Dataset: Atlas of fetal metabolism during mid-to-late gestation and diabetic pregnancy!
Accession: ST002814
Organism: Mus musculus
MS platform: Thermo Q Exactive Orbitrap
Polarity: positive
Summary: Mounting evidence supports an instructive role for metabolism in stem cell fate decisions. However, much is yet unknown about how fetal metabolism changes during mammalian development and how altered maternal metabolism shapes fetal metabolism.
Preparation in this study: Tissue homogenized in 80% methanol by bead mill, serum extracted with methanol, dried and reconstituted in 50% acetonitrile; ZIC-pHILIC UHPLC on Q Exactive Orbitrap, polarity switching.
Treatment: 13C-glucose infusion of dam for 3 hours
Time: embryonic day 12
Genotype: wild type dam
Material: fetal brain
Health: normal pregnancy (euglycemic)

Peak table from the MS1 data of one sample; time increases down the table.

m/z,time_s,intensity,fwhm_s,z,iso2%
212.059,14,3.9e4,23,-,-
468.387,24,4.8e3,24,-,-
234.115,28,5.3e3,27,-,-
234.066,28,4.9e3,27,-,-
188.175,28,4.3e3,21,-,-
171.120,31,7.9e3,24,-,-
645.123,31,4.2e3,34,-,-
212.014,35,4.2e4,17,-,-
408.367,35,6.0e3,21,-,-
225.195,35,4.9e3,34,-,-
229.126,35,4.7e3,58,-,-
154.990,38,1.8e4,41,-,-
194.153,41,6.6e3,34,-,-
104.074,41,4.8e3,14,-,-
170.153,41,4.7e3,27,-,-
212.105,48,5.3e4,37,-,-
212.011,48,3.8e4,37,-,-
237.076,48,5.4e3,24,-,-
212.052,52,2.2e4,48,-,-
212.072,52,1.6e4,34,-,-
251.127,52,5.5e3,58,-,-
211.143,52,5.1e3,34,-,-
141.065,52,4.7e3,34,-,-
237.184,52,4.4e3,17,-,-
212.130,55,4.2e4,48,-,-
212.055,55,2.0e4,24,-,-
147.080,55,6.1e3,34,-,-
234.066,55,5.4e3,20,-,-
212.075,58,1.9e4,31,-,-
150.091,58,5.1e3,54,-,-
134.081,58,4.6e3,41,-,-
258.152,62,6.8e3,61,-,-
171.105,62,6.0e3,51,-,-
472.206,62,5.9e3,44,-,-
421.172,62,5.2e3,21,-,-
171.120,65,8.1e3,34,-,-
196.117,65,5.2e3,14,-,-
112.050,65,4.8e3,27,-,-
137.024,65,4.7e3,24,-,-
195.112,65,4.2e3,17,-,-
